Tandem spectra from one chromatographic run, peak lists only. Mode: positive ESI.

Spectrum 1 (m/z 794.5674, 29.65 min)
above 40% of base peak: 612.6440 / 736.6600
10-40%: 86.0640 / 184.1171
below 10%: 146.9680 / 185.0500 / 572.6580 / 590.6890

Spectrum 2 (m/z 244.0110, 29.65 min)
above 40% of base peak: 115.0561
10-40%: 68.9560 / 161.9521
below 10%: 54.9641 / 55.9580 / 73.0000 / 83.0810 / 97.0040 / 98.9520 / 104.9820 / 112.0810 / 143.9240 / 159.9280 / 163.9520 / 171.9971 / 189.9120 / 217.9641 / 229.0190

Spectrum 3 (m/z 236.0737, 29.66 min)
above 40% of base peak: 56.9460 / 95.0570 / 141.0580 / 180.0600 / 219.0630
10-40%: 58.0840 / 77.0270 / 103.9500 / 179.1150
below 10%: 55.9460 / 58.9260 / 102.1241 / 104.9371 / 135.0571 / 148.0350 / 151.0510 / 158.9350 / 218.0731

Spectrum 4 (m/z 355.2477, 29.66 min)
above 40% of base peak: 73.0250 / 91.0590 / 284.9771
10-40%: 56.9880 / 267.1700 / 268.9771
below 10%: 67.0040 / 69.0100 / 85.0940 / 86.9880 / 95.0200 / 97.0920 / 112.9801 / 126.9450 / 149.1021 / 174.9771 / 221.0110 / 249.1190

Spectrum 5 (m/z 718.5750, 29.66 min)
above 40% of base peak: 184.1521
10-40%: 185.0630
below 10%: 86.0691 / 97.0911 / 185.8941 / 403.7821 / 418.3370 / 431.0070 / 444.6540 / 472.8591 / 487.9261 / 514.9580 / 525.6490 / 578.5330 / 578.8360 / 595.4890 / 637.6191 / 663.6091

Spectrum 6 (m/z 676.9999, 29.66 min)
above 40% of base peak: 386.8510 / 511.2390 / 512.8340 / 554.9661
10-40%: 358.9150 / 401.6530 / 427.9871 / 428.9650 / 442.8721 / 455.2310 / 470.9510 / 485.6920 / 486.0390 / 511.9290 / 513.2520 / 527.6970 / 528.0150 / 567.2460

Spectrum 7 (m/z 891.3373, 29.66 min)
above 40% of base peak: 314.1770
10-40%: 103.9980 / 184.0070 / 264.2341 / 288.0010 / 291.8600 / 502.0130 / 504.7801 / 524.2670 / 593.1011 / 685.7720 / 764.4200 / 814.6400 / 832.5110 / 832.8130 / 873.9061 / 874.3721 / 874.9301

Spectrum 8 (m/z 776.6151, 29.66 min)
above 40% of base peak: 184.1400
10-40%: 185.0831 / 186.0161
below 10%: 86.0421 / 124.9741 / 146.9621 / 187.0330 / 385.2870 / 511.8550 / 571.7520 / 593.5811 / 652.6511 / 717.5430

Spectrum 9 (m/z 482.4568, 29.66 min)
above 40% of base peak: 168.0860 / 182.1391 / 200.2021
10-40%: 104.0751 / 126.1470 / 184.1550 / 283.3190
below 10%: 67.0341 / 69.0611 / 85.0130 / 89.1140 / 95.0520 / 113.1230 / 133.0400 / 142.0960 / 354.7531 / 370.4340 / 398.9580

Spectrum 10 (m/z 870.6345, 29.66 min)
above 40% of base peak: 184.0011 / 687.6420 / 811.5831
10-40%: 86.0790 / 146.9491 / 305.9320
below 10%: 95.0701 / 109.0780 / 121.0180 / 185.0841 / 185.9930 / 287.1060 / 347.8770 / 361.3720 / 364.2040 / 558.3980 / 665.6771 / 688.0830

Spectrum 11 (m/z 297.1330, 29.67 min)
above 40% of base peak: 54.9530 / 56.9500 / 80.9830 / 224.9870 / 227.0400
10-40%: 69.0081 / 72.9510 / 83.0910 / 85.0950 / 95.0431 / 97.0680 / 121.1171 / 133.0460 / 149.1261 / 225.9950 / 228.9250 / 280.9740 / 282.9441

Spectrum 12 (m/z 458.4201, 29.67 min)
above 40% of base peak: 127.0670
10-40%: 152.9350 / 180.9680 / 199.0240 / 203.1450 / 308.1680 / 315.0540 / 376.7560
below 10%: 56.9160 / 70.9480 / 89.0390 / 109.1080 / 133.1000 / 139.0880 / 185.0540 / 315.3600 / 370.0570 / 402.2411

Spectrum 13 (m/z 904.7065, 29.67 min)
above 40% of base peak: 184.0340
10-40%: 184.9951 / 341.2740 / 627.4990
below 10%: 81.0561 / 86.0880 / 95.0450 / 126.1110 / 185.9950 / 284.2821 / 305.9470 / 389.1380 / 596.2630 / 603.5050 / 627.8160 / 672.4960 / 721.5900 / 806.7960

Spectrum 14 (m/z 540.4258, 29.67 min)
above 40% of base peak: 340.3831
10-40%: 123.0731 / 283.1000 / 301.1640 / 302.2190
below 10%: 81.1150 / 89.0380 / 102.1140 / 113.9310 / 133.0991 / 184.1901 / 225.2121 / 283.6851 / 284.3250 / 284.7060 / 335.3300 / 385.3271 / 487.4051

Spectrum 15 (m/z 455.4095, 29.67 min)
above 40% of base peak: 231.1550
10-40%: 56.9570 / 70.9801 / 81.0290 / 83.0160 / 123.1081 / 149.1080 / 167.0911 / 202.0480 / 213.1070 / 284.7971 / 343.1861 / 385.4190 / 399.1920
below 10%: 95.0611 / 174.8830 / 371.2921 / 437.2110

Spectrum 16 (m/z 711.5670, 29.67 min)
above 40% of base peak: 571.6340
10-40%: 453.4000 / 610.5430
below 10%: 81.0930 / 95.1260 / 97.1310 / 122.9020 / 146.9490 / 225.1310 / 273.2531 / 425.3540 / 439.1831 / 507.8441 / 537.4310 / 566.4971 / 570.5950 / 575.9490 / 653.4941

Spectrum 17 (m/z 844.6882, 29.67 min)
above 40% of base peak: 184.0341 / 664.6400
10-40%: 264.2550 / 282.2451 / 300.2691 / 646.6700 / 661.5300 / 682.6660 / 785.5571
below 10%: 81.0440 / 95.1021 / 146.9110 / 252.3100 / 263.8250 / 265.1560 / 424.4790 / 639.5981 / 664.2390

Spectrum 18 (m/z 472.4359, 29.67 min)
above 40% of base peak: 231.0841
10-40%: 56.9571 / 70.9901 / 85.0740 / 86.0190 / 88.0930 / 127.0871 / 167.0251 / 212.8380 / 258.0670 / 325.9980 / 356.9580 / 360.8040 / 374.7050 / 384.8130 / 403.0280 / 454.1740 / 458.0620

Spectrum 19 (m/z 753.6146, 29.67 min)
above 40% of base peak: 184.2010
10-40%: 185.0311 / 186.0150
below 10%: 86.1190 / 125.0191 / 183.8411 / 364.2860 / 570.5211 / 572.6121 / 696.7290

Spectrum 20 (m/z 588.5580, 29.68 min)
above 40% of base peak: 299.2330 / 346.3030 / 570.6400
10-40%: 81.0891 / 83.0420 / 95.0841 / 109.0400 / 225.2301 / 236.2320 / 243.2021 / 250.2551 / 272.2610 / 356.7890
below 10%: 85.0890 / 97.1330 / 122.9930 / 283.3560 / 300.2551

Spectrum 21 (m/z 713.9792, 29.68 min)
above 40% of base peak: 382.8070 / 424.7430 / 439.8240 / 466.8830 / 481.7940 / 509.0430 / 576.8740 / 604.0300
10-40%: 354.9410 / 396.7071 / 398.8060 / 425.1450 / 470.8031 / 512.6680 / 513.0370 / 540.8870 / 561.8090 / 589.9401

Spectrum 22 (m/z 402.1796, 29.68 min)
above 40% of base peak: 99.1130 / 123.0671 / 202.1310 / 223.0470 / 224.9750 / 227.0090 / 241.1080 / 297.0750
10-40%: 72.9770 / 81.0170 / 100.0600 / 102.1310 / 149.0480 / 184.1260 / 221.0490 / 225.9531 / 239.1521 / 300.8830

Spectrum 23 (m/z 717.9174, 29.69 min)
above 40% of base peak: 184.0961 / 386.7260 / 428.9081 / 513.0211
10-40%: 358.3810 / 358.7870 / 401.6940 / 443.8541 / 470.8751 / 485.9810 / 517.1641 / 523.8080 / 538.7130 / 544.9290 / 565.9200 / 580.7811 / 581.1251 / 607.9530

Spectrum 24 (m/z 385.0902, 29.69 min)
above 40% of base peak: 225.0280 / 239.0780 / 356.7000
10-40%: 73.0310 / 91.0691 / 102.0421 / 148.9680 / 159.9710 / 166.9921 / 221.1171 / 227.0081 / 243.9750 / 295.0980 / 299.0570
below 10%: 54.9730 / 172.0280 / 329.0950 / 334.8910

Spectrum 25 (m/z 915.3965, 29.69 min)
above 40% of base peak: 142.0901 / 184.0580
10-40%: 86.0050 / 88.0740 / 327.6990 / 362.1151 / 547.0081 / 590.0851 / 611.3300 / 616.5930 / 630.4410 / 631.1221 / 725.4540 / 732.5710 / 732.9370 / 771.6190 / 820.7840 / 869.8030

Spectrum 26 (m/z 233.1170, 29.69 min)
above 40% of base peak: 57.0061 / 177.1030
10-40%: 58.9891 / 69.0240 / 95.0440 / 105.1221 / 107.0820 / 109.1351 / 119.1620 / 121.1590 / 134.9750 / 145.0310 / 149.0030 / 158.9910 / 173.1060 / 177.9800 / 187.1620 / 215.0001

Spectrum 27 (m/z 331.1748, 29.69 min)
above 40% of base peak: 98.9481
10-40%: 107.9921
below 10%: 54.8991 / 56.9820 / 71.0690 / 72.9370 / 81.0151 / 85.0870 / 91.0670 / 95.0240 / 116.9990 / 148.9180 / 161.0401 / 170.0140 / 189.0131 / 257.2520 / 275.1761 / 313.0910

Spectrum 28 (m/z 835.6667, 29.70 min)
above 40% of base peak: 184.0350 / 652.7190
10-40%: 86.0561 / 185.0921 / 776.6700
below 10%: 125.0090 / 146.9430 / 630.7100 / 651.6380 / 775.6390

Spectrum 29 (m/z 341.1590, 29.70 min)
above 40% of base peak: 73.0510 / 91.0311 / 99.0421
10-40%: 54.9420 / 325.1690
below 10%: 56.9900 / 69.0070 / 71.0300 / 75.0901 / 81.0620 / 85.0470 / 93.0780 / 95.0810 / 109.0661 / 229.1671 / 269.2630 / 323.1200 / 324.8190

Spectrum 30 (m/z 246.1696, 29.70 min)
above 40% of base peak: 69.0471 / 115.0970
10-40%: 83.0220 / 161.9390 / 218.1090
below 10%: 54.9480 / 73.0620 / 99.0390 / 109.0680 / 110.9611 / 113.9541 / 118.9710 / 134.0380 / 147.0490 / 164.0240 / 185.9801 / 215.9030 / 228.2751

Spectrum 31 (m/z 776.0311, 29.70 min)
above 40% of base peak: 184.0800 / 185.1100 / 428.6901 / 512.9750 / 544.8831 / 580.9490 / 608.0610
10-40%: 186.0840 / 386.7910 / 443.7900 / 470.8670 / 485.7230 / 486.0690 / 516.7440 / 528.9370 / 543.9641 / 554.9090 / 717.7870

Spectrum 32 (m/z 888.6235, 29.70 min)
above 40% of base peak: 184.0231 / 328.2330 / 829.6671
10-40%: 86.0731 / 162.8380 / 269.1320 / 283.9040 / 628.5551 / 705.6820
below 10%: 97.0950 / 147.0091 / 177.0550 / 270.1870 / 342.2030 / 605.6271 / 629.0851 / 667.7191 / 683.7820

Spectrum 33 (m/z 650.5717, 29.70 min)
above 40% of base peak: 184.0480 / 337.1990 / 353.3150 / 615.5950
10-40%: 67.0260 / 69.0780 / 81.1120 / 265.2531 / 339.2600 / 466.8690 / 523.8820 / 551.0440
below 10%: 266.2881 / 327.1750 / 439.7501 / 508.7440 / 582.8860 / 620.7141

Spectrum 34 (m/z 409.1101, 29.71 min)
above 40% of base peak: 228.9660 / 270.9340
10-40%: 56.9821 / 71.0000 / 81.0951 / 101.1250 / 134.9990 / 349.1330 / 391.1721
below 10%: 84.9810 / 95.0090 / 110.9990 / 125.1320 / 175.0880 / 179.1570 / 185.1380 / 357.0650 / 383.1160

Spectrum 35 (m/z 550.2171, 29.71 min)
above 40% of base peak: 384.8100 / 426.7621
10-40%: 222.0570 / 240.1040 / 356.7990 / 441.1000 / 468.9010 / 497.2730 / 510.8591
below 10%: 223.0450 / 223.9500 / 224.9860 / 226.1210 / 238.9280 / 241.0421 / 241.9530 / 301.0670 / 371.9680

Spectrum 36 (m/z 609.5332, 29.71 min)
above 40% of base peak: 496.3380 / 497.2650 / 553.3740
10-40%: 95.1251 / 109.1011 / 220.8700 / 227.2040 / 282.2301 / 311.2641 / 440.1180 / 441.0530 / 467.8571 / 574.4600 / 591.5510
below 10%: 313.2270 / 343.0800 / 552.2900 / 552.6470

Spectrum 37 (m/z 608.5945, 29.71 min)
above 40% of base peak: 496.2420 / 552.3470
10-40%: 300.2960 / 301.2340 / 439.2650 / 440.3051 / 495.2210 / 573.6130
below 10%: 104.0850 / 299.2321 / 311.2340 / 313.3360 / 337.2290 / 347.2361 / 348.0900 / 348.3920 / 383.1341 / 384.1761

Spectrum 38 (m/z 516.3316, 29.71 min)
above 40% of base peak: 102.1060
10-40%: 85.1210 / 119.1211 / 327.3551 / 355.2840
below 10%: 57.0210 / 88.1141 / 89.0040 / 90.0381 / 127.1380 / 162.8540 / 368.0330 / 397.1350 / 404.1780 / 415.1990 / 457.4831 / 475.2641 / 498.2751

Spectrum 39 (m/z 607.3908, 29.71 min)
above 40% of base peak: 495.3260
10-40%: 300.2820 / 347.3581 / 348.3490 / 439.2800 / 551.3370 / 572.5920
below 10%: 95.0720 / 149.0541 / 224.9160 / 239.0510 / 299.0570 / 301.2751 / 346.4090 / 383.1161 / 494.9070 / 496.2930 / 552.0071

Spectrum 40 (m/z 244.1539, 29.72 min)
above 40% of base peak: 54.9981 / 83.1040
10-40%: 73.0210 / 159.9960 / 216.0121
below 10%: 57.9240 / 95.0100 / 112.0070 / 121.1541 / 129.9320 / 141.1620 / 141.9060 / 158.0460 / 161.9650 / 170.0580 / 180.1180 / 188.1711 / 226.0881

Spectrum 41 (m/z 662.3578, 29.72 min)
above 40% of base peak: 313.2971 / 339.2930 / 627.3931
10-40%: 81.0610 / 95.0840 / 159.0280 / 389.3810 / 407.1331 / 545.0961 / 545.4490 / 645.4010
below 10%: 72.9640 / 131.0700 / 133.0611 / 135.0670 / 297.1470 / 495.6710 / 619.8361

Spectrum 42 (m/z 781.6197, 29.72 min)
above 40% of base peak: 184.1021 / 598.5820
10-40%: 86.1070 / 146.9570 / 576.5640 / 722.5740
below 10%: 70.9781 / 87.0851 / 95.0580 / 124.9790 / 148.0101 / 185.0880 / 262.2550 / 389.3840 / 390.3330 / 392.3130 / 575.5910 / 597.5330

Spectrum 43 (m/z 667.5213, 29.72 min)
above 40% of base peak: 555.4470 / 611.5211
10-40%: 69.0730 / 83.0370 / 97.0151
below 10%: 81.0351 / 85.0400 / 95.0690 / 109.0790 / 111.0810 / 429.1590 / 443.3011 / 497.3170 / 499.1561 / 543.3280 / 543.6610 / 555.9280 / 649.3890

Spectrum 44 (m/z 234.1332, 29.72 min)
above 40% of base peak: 111.0751 / 154.9680 / 173.0490 / 217.0640
10-40%: 54.9860 / 57.0030 / 83.0131 / 88.9871 / 129.0281 / 199.2500
below 10%: 98.9250 / 116.9381 / 121.1551 / 147.0041 / 178.1800 / 188.1001 / 206.0490 / 216.1750

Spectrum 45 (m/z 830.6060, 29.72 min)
above 40% of base peak: 184.0670
10-40%: 185.0701 / 647.5311
below 10%: 86.1230 / 104.0750 / 125.0310 / 146.9970 / 385.2400 / 570.5211 / 625.6221 / 771.5710

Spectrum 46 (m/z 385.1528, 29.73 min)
above 40% of base peak: 225.0680 / 227.0720
10-40%: 90.9351 / 148.9530 / 161.9771 / 166.9101 / 169.0020 / 220.9570 / 223.0460 / 225.9630 / 239.0250 / 240.0990 / 241.1510 / 245.9690 / 296.9661 / 298.9350 / 300.9991 / 331.1980

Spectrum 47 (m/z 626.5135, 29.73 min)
above 40% of base peak: 220.9880 / 225.0741 / 226.9840 / 239.1091 / 241.0091 / 295.1430 / 297.0180 / 299.0310
10-40%: 149.0360 / 222.0340 / 223.1560 / 225.9391 / 240.0331 / 296.1270 / 328.3051 / 355.0770 / 371.0150 / 591.5210

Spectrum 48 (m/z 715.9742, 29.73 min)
above 40% of base peak: 184.0690 / 386.4720 / 386.8130 / 428.8670 / 470.8860 / 495.7711 / 512.9790 / 565.9670
10-40%: 400.7581 / 443.7440 / 511.8271 / 516.6960 / 523.7820 / 538.8440 / 544.7910 / 580.9590 / 593.9960 / 608.0571

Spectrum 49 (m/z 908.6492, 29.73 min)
above 40% of base peak: 184.0101 / 282.8820 / 305.7650 / 631.5941
10-40%: 85.9450 / 151.1031 / 264.1810 / 283.7610 / 301.2570 / 306.0760 / 439.6740 / 599.3901 / 619.9191 / 628.0140 / 630.7281 / 649.7630 / 811.6180 / 848.1470

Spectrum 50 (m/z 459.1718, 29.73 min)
above 40% of base peak: 149.0381 / 159.0000 / 224.9200 / 226.0390 / 240.0601 / 300.0140 / 383.2820
10-40%: 73.0180 / 150.0240 / 166.9830 / 168.0170 / 221.0681 / 239.1530 / 280.9621 / 296.0141 / 299.0450 / 370.1320 / 382.3130

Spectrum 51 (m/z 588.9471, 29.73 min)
above 40% of base peak: 356.8010 / 440.8480
10-40%: 299.2560 / 346.2680 / 356.2510 / 357.8531 / 399.1160 / 413.7650 / 441.2711 / 472.9710 / 482.8361 / 570.5671
below 10%: 372.8960 / 388.8391 / 397.9040 / 431.0760 / 442.9280 / 522.4680

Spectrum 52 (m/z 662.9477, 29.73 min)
above 40% of base peak: 265.2061 / 283.3110 / 457.7780 / 499.9240 / 514.6890 / 515.0320 / 542.0340 / 623.9221 / 647.7120
10-40%: 109.0351 / 282.3101 / 455.7400 / 458.1351 / 471.8920 / 472.7840 / 487.8381 / 528.9590 / 581.9341

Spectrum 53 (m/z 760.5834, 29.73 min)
above 40% of base peak: 184.0350
10-40%: 185.0260 / 638.6840
below 10%: 86.0721 / 124.9871 / 146.9830 / 186.0630

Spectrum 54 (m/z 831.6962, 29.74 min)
above 40% of base peak: 184.0611 / 649.6030
10-40%: 147.0101 / 773.5410
below 10%: 71.0510 / 81.0790 / 125.0410 / 185.0331 / 186.0650 / 341.2990 / 489.2010 / 627.6760 / 649.1490 / 650.3851 / 691.6481 / 774.2920

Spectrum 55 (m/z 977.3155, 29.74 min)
above 40% of base peak: 961.2921
10-40%: 314.2130 / 315.2891 / 961.7681
below 10%: 184.1591 / 212.2020 / 245.2100 / 315.7560 / 355.1510 / 625.8420 / 766.4460 / 840.0490 / 842.1170 / 854.2070 / 898.7990 / 901.2441 / 960.3150 / 962.1700

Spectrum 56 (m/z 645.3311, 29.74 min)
above 40% of base peak: 407.1860 / 545.1710 / 627.3000
10-40%: 72.9490 / 74.9940 / 81.0281 / 159.1080 / 313.3890 / 339.0510 / 389.3010 / 463.2050 / 553.5630
below 10%: 95.0360 / 141.0490 / 289.1871 / 315.2890 / 405.1080 / 420.9850

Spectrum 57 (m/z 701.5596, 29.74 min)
above 40% of base peak: 184.1171
10-40%: 185.0341 / 339.3080
below 10%: 71.0100 / 86.1190 / 89.0710 / 101.0771 / 124.9951 / 223.1611 / 227.0850 / 238.8890 / 282.9680 / 299.1490 / 313.3060 / 358.9250 / 364.2330 / 370.6700 / 666.6630

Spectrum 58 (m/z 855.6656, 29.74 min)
above 40% of base peak: 184.0611
10-40%: 185.0210 / 619.4760
below 10%: 86.0280 / 104.0130 / 125.0371 / 146.9320 / 186.0060 / 257.8300 / 283.9001 / 436.1271 / 481.0091 / 560.4020 / 650.2960 / 672.5831 / 796.6221

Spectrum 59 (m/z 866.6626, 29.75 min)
above 40% of base peak: 184.0450
10-40%: 185.0560
below 10%: 86.0740 / 104.0541 / 124.9751 / 478.2490 / 526.5870 / 544.3701 / 577.4490 / 585.6160 / 598.6680 / 599.6660 / 666.4830 / 723.6611 / 762.4440 / 782.5771 / 801.2881 / 808.7690

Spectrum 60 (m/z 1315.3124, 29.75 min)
above 40% of base peak: 197.2311 / 440.1900 / 523.9250 / 526.4380 / 536.7000 / 543.2920 / 558.8240 / 599.3700 / 638.1721 / 639.6030 / 640.2170 / 675.9310 / 760.6180 / 763.5360 / 765.6540 / 952.4140 / 1088.2760 / 1219.4380

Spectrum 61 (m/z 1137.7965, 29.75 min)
above 40% of base peak: 264.2661 / 265.2970
10-40%: 266.2530 / 282.2191 / 631.6500 / 632.6420 / 633.6661
below 10%: 208.9980 / 252.1280 / 265.9350 / 266.7581 / 613.4940 / 615.6871 / 632.2890 / 633.2870 / 737.3150 / 762.4171 / 795.7720

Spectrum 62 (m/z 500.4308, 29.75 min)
above 40% of base peak: 74.0080
10-40%: 203.1360
below 10%: 55.9920 / 56.9091 / 58.9570 / 102.0640 / 109.0750 / 113.0140 / 117.0870 / 129.1500 / 184.9380 / 193.0040 / 303.8151 / 388.0960 / 416.1841 / 430.4261 / 444.1100 / 447.3300

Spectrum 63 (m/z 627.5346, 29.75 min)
above 40% of base peak: 341.2791
10-40%: 67.0250 / 71.0610 / 81.0630 / 83.1070 / 85.0860 / 91.0881 / 93.0760 / 95.0751 / 97.0480 / 109.1121 / 119.1300 / 133.0200 / 159.1130 / 203.1171 / 226.9910 / 339.3011 / 545.1810

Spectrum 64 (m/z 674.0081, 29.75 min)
above 40% of base peak: 381.8111 / 423.7610 / 438.8530 / 466.0050 / 507.9280 / 549.9610
10-40%: 314.2761 / 353.8540 / 397.8130 / 428.2530 / 464.9680 / 465.6960 / 467.0530 / 480.7150 / 481.0430 / 508.3160 / 522.9980 / 550.9681

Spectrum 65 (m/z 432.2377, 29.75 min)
above 40% of base peak: 56.9460 / 98.9250 / 119.0350 / 120.1070 / 148.9910
10-40%: 68.9100 / 85.0930 / 95.0550 / 123.1440 / 135.1190 / 136.0940 / 167.0420 / 211.0290
below 10%: 80.9760 / 93.0421 / 97.0170 / 181.1731 / 377.0910

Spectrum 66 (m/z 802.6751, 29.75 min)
above 40% of base peak: 184.1400
10-40%: 185.0520 / 186.0231
below 10%: 125.0691 / 187.0750

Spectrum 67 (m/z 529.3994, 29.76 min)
above 40% of base peak: 104.0461 / 184.0771
10-40%: 511.4090
below 10%: 59.9120 / 86.1100 / 102.1190 / 103.1411 / 124.9990 / 258.1400 / 346.3621 / 452.1550 / 473.3190 / 512.2350

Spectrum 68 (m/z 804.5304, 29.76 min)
above 40% of base peak: 184.0900 / 621.6180
10-40%: 86.0841 / 147.0150 / 185.0210 / 186.0240 / 599.5430 / 745.5911
below 10%: 91.0740 / 124.9630 / 142.0540 / 187.0890 / 313.2820 / 385.2580 / 495.2650 / 551.3331 / 607.4550 / 663.4810

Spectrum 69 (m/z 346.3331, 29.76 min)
above 40% of base peak: 56.9960 / 57.9990 / 69.0620 / 80.9961 / 83.0301 / 85.0530 / 89.0110 / 95.0541 / 97.0590 / 107.0680 / 111.0740 / 121.0740 / 122.0840 / 136.0800
10-40%: 70.0010 / 72.9740 / 88.0711 / 110.0500

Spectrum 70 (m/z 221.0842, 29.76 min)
above 40% of base peak: 148.9361
10-40%: 72.9700 / 91.0530
below 10%: 44.9621 / 57.0171 / 68.9481 / 73.9921 / 74.9550 / 92.9650 / 95.0270 / 97.0381 / 107.1330 / 109.0651 / 123.0281 / 135.0830 / 177.0481 / 205.1971 / 208.9861

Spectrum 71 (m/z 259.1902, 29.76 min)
above 40% of base peak: 54.9950 / 57.0130 / 68.9770 / 99.0110 / 100.8690 / 109.1060 / 110.9740 / 123.0400 / 185.1261 / 217.2680
10-40%: 80.9331 / 95.0100 / 128.8881 / 146.9931 / 149.0161 / 161.0240 / 163.1081 / 171.1661

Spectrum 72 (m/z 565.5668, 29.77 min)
above 40% of base peak: 282.2690 / 309.2730 / 310.3510 / 327.3750 / 565.5740
10-40%: 71.0330 / 85.1101 / 95.0930 / 281.3141 / 299.2080
below 10%: 67.0031 / 82.9420 / 97.0800 / 104.1110 / 105.1180 / 120.9221 / 239.0761 / 509.4771

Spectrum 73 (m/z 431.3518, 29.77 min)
above 40% of base peak: 166.9921
10-40%: 71.0100 / 73.0000 / 81.0070 / 85.0580 / 90.9171 / 123.0641 / 148.9940 / 151.1240 / 165.0690 / 203.0460 / 207.1201 / 217.1241 / 221.0681 / 235.2370 / 312.7530 / 361.0120 / 375.2501

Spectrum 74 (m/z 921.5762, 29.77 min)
above 40% of base peak: 306.0630
10-40%: 744.6310
below 10%: 85.9320 / 146.9411 / 184.1271 / 205.9810 / 262.1920 / 264.1880 / 289.1190 / 289.8841 / 323.9510 / 426.7010 / 620.4070 / 622.4350 / 636.6060 / 803.6950 / 819.5930 / 885.6010

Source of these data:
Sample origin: Homo sapiens
Mass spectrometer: Orbitrap Eclipse
Sample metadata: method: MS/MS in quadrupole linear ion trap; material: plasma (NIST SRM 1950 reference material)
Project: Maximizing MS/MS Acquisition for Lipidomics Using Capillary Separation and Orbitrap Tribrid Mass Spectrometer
